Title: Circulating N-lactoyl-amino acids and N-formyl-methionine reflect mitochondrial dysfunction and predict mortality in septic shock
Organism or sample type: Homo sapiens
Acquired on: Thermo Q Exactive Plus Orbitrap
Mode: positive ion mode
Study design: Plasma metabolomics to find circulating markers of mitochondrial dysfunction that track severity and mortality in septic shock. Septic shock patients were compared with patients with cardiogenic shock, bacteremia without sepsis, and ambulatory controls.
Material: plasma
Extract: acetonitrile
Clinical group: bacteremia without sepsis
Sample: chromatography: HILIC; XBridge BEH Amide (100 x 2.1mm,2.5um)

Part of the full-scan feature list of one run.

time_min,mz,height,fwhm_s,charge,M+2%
3.55,133.032,2.4e5,8,-,-
3.55,603.293,2.1e5,6,-,-
3.55,204.087,2.0e5,11,-,-
3.55,621.303,1.6e5,5,-,-
3.55,102.128,1.3e5,7,-,-
3.55,182.052,5.3e4,7,-,-
3.57,163.042,1.0e6,8,1,4
3.57,430.295,6.6e5,5,1,-
3.57,528.262,4.3e5,7,1,-
3.57,298.115,4.1e5,10,1,-
3.57,154.072,2.2e5,10,-,-
3.57,244.093,1.8e5,8,-,-
3.57,83.049,1.5e5,19,-,-
3.57,583.255,1.2e5,6,1,-
3.57,545.289,1.2e5,6,-,-
3.57,285.027,1.2e5,8,-,-
3.57,579.292,1.0e5,6,-,-
3.57,207.049,9.3e4,8,-,-
3.57,307.166,7.8e4,6,-,-
3.57,95.024,7.1e4,13,-,-
3.57,312.547,6.8e4,12,-,-
3.59,328.142,1.1e6,5,1,-
3.59,167.091,8.1e5,11,1,-
3.59,197.129,3.0e5,8,-,-
3.59,355.079,2.4e5,6,-,-
3.59,117.055,2.1e5,10,-,-
3.59,99.044,2.0e5,8,-,-
3.59,333.098,1.9e5,6,-,-
3.59,184.118,1.4e5,9,-,-
3.59,158.118,1.3e5,10,-,-
3.59,230.046,1.2e5,24,-,-
3.59,227.175,9.4e4,7,-,-
3.59,133.043,9.1e4,6,-,-
3.59,589.302,9.1e4,5,-,-
3.59,587.362,7.8e4,7,-,-
3.59,231.113,7.4e4,8,-,-
3.59,288.091,5.6e4,6,-,-
3.59,146.063,4.8e4,6,-,-
3.61,211.118,1.1e6,8,1,-
3.61,182.067,3.4e5,8,-,-
3.61,192.069,3.0e5,13,-,-
3.61,303.170,1.4e5,6,-,-
3.61,81.034,1.2e5,11,-,-
3.61,341.044,1.1e5,22,-,-
3.61,150.058,9.1e4,16,-,-
3.61,513.271,8.0e4,11,-,-
3.61,476.192,7.2e4,5,-,-
3.61,175.096,7.0e4,5,-,-
3.61,206.045,6.9e4,5,-,-
3.61,343.263,6.7e4,5,-,-
3.61,101.060,6.0e4,10,-,-
3.61,174.058,5.3e4,12,-,-
3.61,313.545,5.2e4,8,-,-
3.63,259.104,1.3e6,7,1,-
3.63,245.150,7.4e5,5,-,-
3.63,135.065,1.8e5,12,-,-
3.63,127.061,1.6e5,8,-,-
3.63,232.044,1.6e5,20,-,-
3.63,193.107,1.2e5,8,-,-
3.63,75.044,1.2e5,6,-,-
3.63,509.335,9.3e4,5,-,-
3.63,104.053,5.5e4,12,-,-
3.63,196.067,5.4e4,18,-,-
3.63,343.005,4.9e4,14,-,-
3.65,342.044,9.8e5,20,-,-
3.65,179.040,8.5e5,22,-,-
3.65,285.047,7.7e5,19,-,-
3.65,442.059,5.3e5,17,-,-
3.65,287.044,4.7e5,20,-,-
3.65,389.056,4.3e5,22,-,-
3.65,147.065,4.0e5,11,-,-
3.65,110.035,3.6e5,11,-,-
3.65,181.038,2.8e5,19,-,-
3.65,301.139,2.3e5,7,-,-
3.65,369.129,2.2e5,6,-,-
3.65,129.055,2.2e5,14,-,-
3.65,270.101,1.9e5,8,-,-
3.65,292.158,1.9e5,9,-,-
3.65,481.218,1.8e5,9,-,-
3.65,158.081,1.7e5,18,-,-
3.65,79.450,1.7e5,14,-,-
3.65,153.041,1.6e5,13,-,-
3.65,219.076,1.5e5,18,-,-
3.65,254.103,1.4e5,8,-,-
3.65,199.144,1.1e5,13,-,-
3.65,872.076,1.1e5,22,1,-
3.65,245.096,1.0e5,12,-,-
3.65,723.052,7.8e4,22,-,-
3.65,119.090,7.4e4,18,-,-
3.65,157.072,7.1e4,9,-,-
3.65,870.079,6.7e4,5,-,-
3.65,611.053,5.8e4,11,-,-
3.67,448.051,1.1e6,15,-,-
3.67,499.056,9.6e5,13,-,-
3.67,393.050,9.3e5,18,-,-
3.67,391.053,9.1e5,23,-,-
3.67,177.043,8.7e5,20,-,-
3.67,501.053,7.6e5,13,-,-
3.67,332.243,5.9e5,7,1,-
3.67,158.154,5.0e5,5,-,-
3.67,395.047,5.0e5,18,-,-
3.67,552.059,4.7e5,22,-,-
3.67,319.165,4.5e5,7,-,-
3.67,530.278,4.2e5,8,1,-
3.67,450.048,4.2e5,18,-,-
3.67,503.050,4.1e5,12,-,-
3.67,553.058,3.9e5,17,-,-
3.67,721.055,2.9e5,24,-,-
3.67,76.039,2.9e5,7,-,-
3.67,464.300,2.7e5,5,-,-
3.67,550.062,2.3e5,13,-,-
3.67,79.228,2.3e5,17,-,-
3.67,605.062,2.2e5,14,-,-
3.67,339.048,2.2e5,14,-,-
3.67,79.006,2.0e5,18,-,-
3.67,159.076,1.7e5,13,-,-
3.67,122.035,1.7e5,11,-,-
3.67,181.072,1.7e5,13,-,-
3.67,289.041,1.6e5,18,-,-
3.67,662.061,1.6e5,11,-,-
3.67,452.045,1.5e5,11,-,-
3.67,148.043,1.5e5,19,-,-
3.67,874.074,1.5e5,20,1,58
3.67,164.057,1.3e5,11,-,-
3.67,95.013,1.1e5,6,-,-
3.67,337.051,1.1e5,17,-,-
3.67,311.548,1.1e5,13,-,-
3.67,78.784,9.4e4,15,-,-
3.67,79.672,9.3e4,15,-,-
3.67,234.041,8.9e4,17,-,-
3.67,207.113,8.1e4,7,-,-
3.67,141.999,7.8e4,7,-,-
3.67,145.069,6.6e4,12,-,-
3.67,71.037,6.6e4,9,-,-
3.67,310.550,6.4e4,9,-,-
3.69,280.191,1.3e6,6,1,-
3.69,83.060,1.2e6,5,-,-
3.69,240.102,1.1e6,9,1,-
3.69,454.292,1.1e6,12,1,-
3.69,219.113,1.1e6,5,-,-
3.69,101.071,9.8e5,5,-,-
3.69,135.030,9.3e5,9,-,-
3.69,497.059,7.0e5,13,-,-
3.69,153.054,6.5e5,9,-,-
3.69,464.191,6.4e5,7,1,-
3.69,899.635,5.2e5,3,-,-
3.69,707.076,5.1e5,22,-,-
3.69,283.050,5.1e5,20,-,-
3.69,512.267,4.7e5,5,-,-
3.69,220.097,4.5e5,5,-,-
3.69,310.176,3.7e5,15,-,-
3.69,339.268,3.7e5,6,-,-
3.69,467.348,3.4e5,5,-,-
3.69,551.061,3.3e5,14,-,-
3.69,237.123,3.2e5,6,-,-
3.69,364.161,3.2e5,3,-,-
3.69,170.045,2.9e5,6,-,-
3.69,495.062,2.8e5,14,-,-
3.69,344.041,2.7e5,20,-,-
3.69,412.306,2.4e5,5,-,-
3.69,505.047,2.1e5,7,-,-
3.69,607.059,2.1e5,11,-,-
3.69,321.258,2.0e5,5,-,-
3.69,660.063,1.9e5,15,-,-
3.69,658.066,1.6e5,14,-,-
3.69,595.348,1.6e5,6,-,-
3.69,445.054,1.6e5,18,-,-
3.69,603.065,1.5e5,12,-,-
3.69,609.056,1.5e5,9,-,-
3.69,128.045,1.4e5,13,-,-
3.69,383.331,1.4e5,8,-,-
3.69,119.086,1.3e5,14,-,-
3.69,140.045,1.2e5,7,-,-
3.69,419.551,1.2e5,5,-,-
3.69,470.267,1.1e5,10,-,-
3.69,664.057,1.1e5,8,-,-
3.69,133.101,1.1e5,6,-,-
3.69,649.323,9.6e4,7,-,-
3.69,378.177,9.3e4,14,-,-
3.69,630.420,8.2e4,12,-,-
3.69,145.032,7.8e4,13,-,-
3.69,144.102,7.3e4,31,-,-
3.69,109.101,7.1e4,18,-,-
3.69,105.090,6.2e4,22,-,-
3.69,194.070,6.1e4,19,-,-
3.69,142.061,5.7e4,17,-,-
3.71,302.123,7.1e5,7,-,-
3.71,554.056,3.5e5,23,1,57
3.71,88.087,1.6e5,5,-,-
3.71,397.044,1.5e5,19,-,-
3.71,166.086,1.2e5,14,-,-
3.71,301.118,1.2e5,14,-,-
3.71,192.065,1.2e5,6,-,-
3.71,146.060,1.0e5,11,-,-
3.71,190.144,1.0e5,12,-,-
3.71,81.070,9.5e4,11,-,-
3.71,271.227,8.7e4,14,-,-
3.71,90.055,8.6e4,19,-,-
3.71,118.050,7.4e4,9,-,-
3.71,93.065,5.6e4,14,-,-
3.73,74.096,8.4e5,9,-,-
3.73,208.043,8.0e5,3,-,-
3.73,376.124,6.8e5,7,1,-
3.73,271.074,5.4e5,5,-,-
3.73,144.066,5.2e5,19,-,-
3.73,165.055,5.1e5,6,-,-
3.73,114.055,4.6e5,15,-,-
3.73,127.050,4.2e5,9,-,-
3.73,140.016,3.5e5,5,-,-
3.73,182.081,3.4e5,16,-,-
3.73,311.069,3.3e5,3,-,-
3.73,259.050,3.3e5,5,-,-
3.73,160.097,2.7e5,6,-,-
3.73,146.081,2.7e5,8,-,-
3.73,174.076,2.5e5,7,-,-
3.73,224.091,2.5e5,6,-,-
3.73,166.032,2.5e5,5,-,-
3.73,126.022,2.0e5,7,-,-
3.73,536.133,1.9e5,8,-,-
3.73,225.069,1.7e5,3,-,-
3.73,139.075,1.7e5,5,-,-
3.73,98.060,1.5e5,15,-,-
3.73,180.069,1.1e5,5,-,-
3.73,217.107,1.1e5,12,-,-
3.73,108.081,1.0e5,8,-,-
3.73,167.107,8.9e4,11,-,-
3.73,168.033,8.2e4,9,-,-
3.73,154.050,7.0e4,11,-,-
3.73,154.086,5.4e4,14,-,-
3.75,182.048,7.3e5,5,-,-
3.75,445.595,6.3e5,12,2,-
3.75,255.098,4.5e5,5,-,-
3.75,157.061,3.4e5,7,-,-
3.75,258.170,3.2e5,9,-,-
3.75,113.060,2.8e5,5,-,-
3.75,236.095,2.2e5,3,-,-
3.75,359.097,2.1e5,6,-,-
3.75,123.055,2.0e5,11,-,-
3.75,86.060,1.8e5,14,-,-
3.75,111.044,1.5e5,16,-,-
3.75,153.091,1.5e5,3,-,-
3.75,168.066,1.4e5,14,-,-
3.75,160.060,1.3e5,8,-,-
3.75,107.086,1.3e5,12,-,-
3.75,141.066,1.3e5,16,-,-
3.75,272.185,1.2e5,12,-,-
3.75,97.076,1.1e5,19,-,-
3.75,100.039,1.1e5,16,-,-
3.75,182.102,1.0e5,8,-,-
3.75,190.107,9.7e4,12,-,-
3.75,262.111,9.5e4,6,-,-
3.75,200.092,6.6e4,12,-,-
3.75,97.065,4.9e4,11,-,-
3.77,544.312,4.3e5,7,1,-
3.77,394.172,2.6e5,6,-,-
3.77,125.071,2.5e5,23,-,-
3.77,315.232,2.3e5,6,-,-
3.77,276.134,1.3e5,5,-,-
3.77,131.058,1.2e5,11,-,-
3.77,238.107,1.1e5,5,-,-
3.77,187.071,8.6e4,9,-,-
3.77,230.140,5.8e4,18,-,-
3.79,268.075,8.7e5,9,1,-
3.79,412.284,8.3e5,7,1,-
3.79,522.154,8.3e5,6,1,-
3.79,175.071,6.7e5,8,1,-
3.79,196.061,6.0e5,6,-,-
3.79,357.075,5.4e5,5,-,-
3.79,254.220,4.9e5,7,-,-
3.79,488.298,4.8e5,10,1,-
3.79,364.196,3.0e5,8,-,-
3.79,284.147,2.8e5,18,-,-
3.79,230.102,2.0e5,5,-,-
3.79,574.242,1.8e5,13,-,-
3.79,150.113,1.8e5,4,-,-
3.79,256.224,1.7e5,7,-,-
3.79,229.155,1.6e5,5,-,-
3.79,303.134,1.5e5,14,-,-
3.79,102.066,1.5e5,9,-,-
3.79,504.272,1.5e5,7,-,-
3.79,153.127,1.1e5,7,-,-
3.79,219.138,1.0e5,7,-,-
3.79,527.049,9.0e4,5,-,-
3.79,181.043,8.4e4,6,-,-
3.79,95.086,8.4e4,14,-,-
3.79,473.095,8.0e4,7,-,-
3.79,314.146,4.9e4,18,-,-
3.81,269.059,9.0e5,11,1,-
3.81,286.140,7.2e5,7,1,-
3.81,244.066,6.8e5,7,-,-
3.81,85.028,3.5e5,9,-,-
3.81,180.102,3.2e5,8,-,-
3.81,223.054,2.1e5,11,-,-
3.81,209.092,1.9e5,6,-,-
3.81,252.125,1.8e5,8,-,-
3.81,132.102,1.7e5,8,-,-
3.81,393.223,1.5e5,9,-,-
3.81,538.149,1.4e5,8,-,-
3.81,237.149,1.2e5,8,-,-
3.81,135.117,1.2e5,12,-,-
3.81,187.097,1.1e5,11,-,-
3.81,189.069,1.1e5,8,-,-
3.81,174.113,9.8e4,10,-,-
3.81,347.170,8.3e4,6,-,-
3.81,126.055,7.7e4,15,-,-
3.81,153.066,4.9e4,27,-,-
3.83,128.071,9.2e5,7,-,-
3.83,186.113,7.9e5,13,1,-
3.83,100.112,3.3e5,25,-,-
3.83,124.039,2.7e5,18,-,-
3.83,666.315,1.8e5,6,-,-
3.83,253.109,1.5e5,6,-,-
3.83,270.135,1.5e5,6,-,-
3.83,170.970,1.4e5,8,-,-
3.83,243.069,1.4e5,7,-,-
3.83,221.092,1.2e5,9,-,-
3.83,318.118,1.1e5,5,-,-
3.83,282.120,8.3e4,8,-,-
3.83,115.050,7.3e4,20,-,-
3.83,596.224,7.3e4,7,-,-
3.83,227.039,5.8e4,5,-,-
3.83,264.106,5.0e4,10,-,-
3.85,231.134,1.3e6,5,-,-
3.85,256.100,1.1e6,6,1,4
3.85,274.119,8.7e5,5,1,-
3.85,266.138,6.2e5,7,1,-
3.85,155.070,5.6e5,5,-,-
3.85,204.087,5.6e5,6,-,-
3.85,594.363,4.4e5,5,1,-
3.85,337.142,3.5e5,10,1,-
3.85,186.076,2.7e5,11,-,-
3.85,256.139,2.7e5,6,-,-
3.85,100.022,2.5e5,7,-,-
3.85,105.070,2.2e5,6,-,-
3.85,196.083,2.2e5,8,-,-
3.85,75.055,2.1e5,48,-,-
3.85,506.123,1.7e5,5,-,-
3.85,335.067,1.7e5,11,-,-
3.85,387.326,1.4e5,5,-,-
3.85,331.102,1.3e5,5,-,-
3.85,117.070,1.3e5,5,-,-
3.85,135.080,1.2e5,17,-,-
3.85,511.374,1.1e5,7,-,-
3.85,204.123,1.1e5,10,-,-
3.85,299.139,1.1e5,10,-,-
3.85,413.070,1.0e5,12,-,-
3.85,305.150,9.7e4,7,-,-
3.85,279.232,9.6e4,5,-,-
3.85,221.102,9.5e4,5,-,-
3.85,321.144,9.0e4,8,-,-
3.85,251.128,8.6e4,8,-,-
3.85,97.028,8.3e4,11,-,-
3.85,143.070,8.0e4,10,-,-
3.85,180.087,7.8e4,6,-,-
3.85,312.155,7.7e4,10,-,-
3.85,303.171,7.2e4,8,-,-
3.85,184.986,5.9e4,7,-,-
3.85,247.168,5.6e4,9,-,-
3.85,239.106,5.5e4,7,-,-
3.85,318.228,5.2e4,15,-,-
3.85,277.209,5.2e4,5,-,-
3.85,346.131,5.1e4,5,-,-
3.85,112.896,5.0e4,10,-,-
3.85,143.082,4.9e4,14,-,-
3.87,137.046,1.1e6,5,-,-
3.87,298.115,9.4e5,5,1,-
3.87,118.065,6.8e5,6,-,-
3.87,360.069,6.3e5,5,-,-
3.87,269.138,5.6e5,5,-,-
3.87,300.057,5.5e5,5,-,-
3.87,166.072,5.4e5,6,-,-
3.87,257.226,5.3e5,4,1,-
3.87,134.060,4.2e5,5,-,-
3.87,167.045,4.2e5,5,-,-
3.87,355.114,3.7e5,5,-,-
3.87,144.044,3.4e5,5,-,-
3.87,346.064,3.0e5,5,-,-
3.87,338.087,2.9e5,5,-,-
3.87,104.071,2.9e5,20,-,-
3.87,225.061,2.7e5,4,-,-
3.87,206.118,2.5e5,7,-,-
3.87,371.138,2.4e5,10,-,-
3.87,82.945,2.4e5,14,-,-
3.87,269.088,2.2e5,5,-,-
3.87,99.055,2.0e5,47,-,-
3.87,251.075,1.8e5,10,-,-
3.87,241.056,1.8e5,6,-,-
3.87,408.179,1.6e5,7,-,-
3.87,209.038,1.6e5,5,-,-
3.87,249.021,1.6e5,6,-,-
3.87,96.922,1.5e5,14,-,-
3.87,89.035,1.4e5,12,-,-
3.87,278.082,1.4e5,5,-,-
3.87,182.027,1.3e5,4,-,-
3.87,646.416,1.2e5,5,-,-
3.87,170.081,1.1e5,18,-,-
3.87,220.120,1.1e5,7,-,-
3.87,350.087,1.1e5,5,-,-
3.87,510.280,1.0e5,7,-,-
3.87,209.117,9.6e4,9,-,-
